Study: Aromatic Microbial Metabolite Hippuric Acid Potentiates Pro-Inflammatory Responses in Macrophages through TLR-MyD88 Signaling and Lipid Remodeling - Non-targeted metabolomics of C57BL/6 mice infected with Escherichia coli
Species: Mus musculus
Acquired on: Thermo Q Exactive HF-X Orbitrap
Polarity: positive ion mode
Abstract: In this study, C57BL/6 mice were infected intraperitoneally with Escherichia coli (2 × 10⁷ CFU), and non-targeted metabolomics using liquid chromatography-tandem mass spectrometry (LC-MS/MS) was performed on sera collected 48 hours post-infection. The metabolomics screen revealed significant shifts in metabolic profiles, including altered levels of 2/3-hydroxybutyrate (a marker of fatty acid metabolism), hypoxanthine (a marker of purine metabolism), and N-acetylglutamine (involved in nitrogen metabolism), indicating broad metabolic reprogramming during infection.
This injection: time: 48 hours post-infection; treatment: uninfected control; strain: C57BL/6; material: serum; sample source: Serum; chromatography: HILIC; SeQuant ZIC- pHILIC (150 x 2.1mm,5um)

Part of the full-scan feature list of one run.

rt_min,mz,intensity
5.78,166.1441,6.5e5
5.78,229.1018,5.2e5
5.78,61.0440,4.6e5
5.78,191.1111,4.0e5
5.78,75.0555,3.7e5
5.78,214.0998,3.7e5
5.78,114.0553,3.6e5
5.78,524.3720,3.5e5
5.78,141.0913,3.3e5
5.80,61.0409,1.4e6
5.80,118.0981,1.3e6
5.80,117.7142,6.5e5
5.80,111.1171,4.4e5
5.80,116.0709,4.1e5
5.80,121.0770,3.3e5
5.82,251.0473,3.7e5
5.84,85.0286,6.5e6
5.84,90.0916,6.1e5
5.85,114.0917,7.0e6
5.85,258.1090,6.8e5
5.85,74.0602,5.8e5
5.85,107.0705,5.0e5
5.85,342.2029,4.0e5
5.85,445.1207,3.6e5
5.87,118.0757,3.6e6
5.87,220.1183,8.8e5
5.87,148.0971,5.7e5
5.87,174.1129,5.5e5
5.87,111.0669,3.9e5
5.89,262.1652,3.5e6
5.89,58.0652,2.0e6
5.89,204.0991,1.5e6
5.89,326.3784,7.4e5
5.89,126.0665,6.9e5
5.89,163.0757,5.1e5
5.93,194.0850,5.1e6
5.93,241.1551,1.8e6
5.93,179.0052,8.8e5
5.93,146.9807,6.1e5
5.93,115.0950,6.0e5
5.93,152.0710,5.1e5
5.93,250.0514,4.7e5
5.93,171.1495,3.9e5
5.95,240.1428,6.8e5
5.95,121.0942,6.6e5
5.95,276.1963,6.0e5
5.97,268.1407,1.0e6
5.97,123.0555,9.9e5
5.97,204.1441,7.6e5
5.97,95.0606,4.2e5
5.97,100.1120,4.1e5
5.99,119.0836,5.5e6
5.99,207.1311,1.0e6
5.99,129.0661,7.2e5
6.00,202.2117,2.9e6
6.00,204.0994,2.9e6
6.00,51.2813,1.0e6
6.00,206.0452,7.7e5
6.00,288.1921,6.5e5
6.00,199.1698,5.8e5
6.02,204.1323,3.2e6
6.02,321.2024,2.6e6
6.02,204.1129,1.8e6
6.02,193.1552,1.4e6
6.02,218.1135,6.2e5
6.04,118.4606,1.4e6
6.04,204.1340,1.2e6
6.04,58.0646,1.1e6
6.06,204.1161,4.8e6
6.06,118.0792,2.4e6
6.06,117.7143,1.2e6
6.08,205.1211,4.2e6
6.08,206.1301,4.2e6
6.08,59.0725,6.0e5
6.10,58.0653,3.6e6
6.10,59.0731,1.3e6
6.10,51.2809,1.1e6
6.10,204.9742,1.1e6
6.10,203.2781,1.1e6
6.10,120.0658,5.9e5
6.12,145.0499,3.4e6
6.12,496.3406,2.9e6
6.12,133.0992,1.3e6
6.12,251.0472,7.5e5
6.12,263.1971,7.3e5
6.13,204.1280,6.7e6
6.13,118.0967,4.9e6
6.13,204.1308,4.2e6
6.13,118.0771,3.2e6
6.13,204.1468,3.1e6
6.13,118.0806,1.9e6
6.15,189.0874,2.8e6
6.15,204.1364,1.4e6
6.15,162.0553,7.8e5
6.15,115.0950,6.3e5
6.15,175.1104,5.2e5
6.17,204.1105,1.2e6
6.17,230.1585,7.9e5
6.19,212.0893,9.4e5
6.19,204.1075,6.0e5
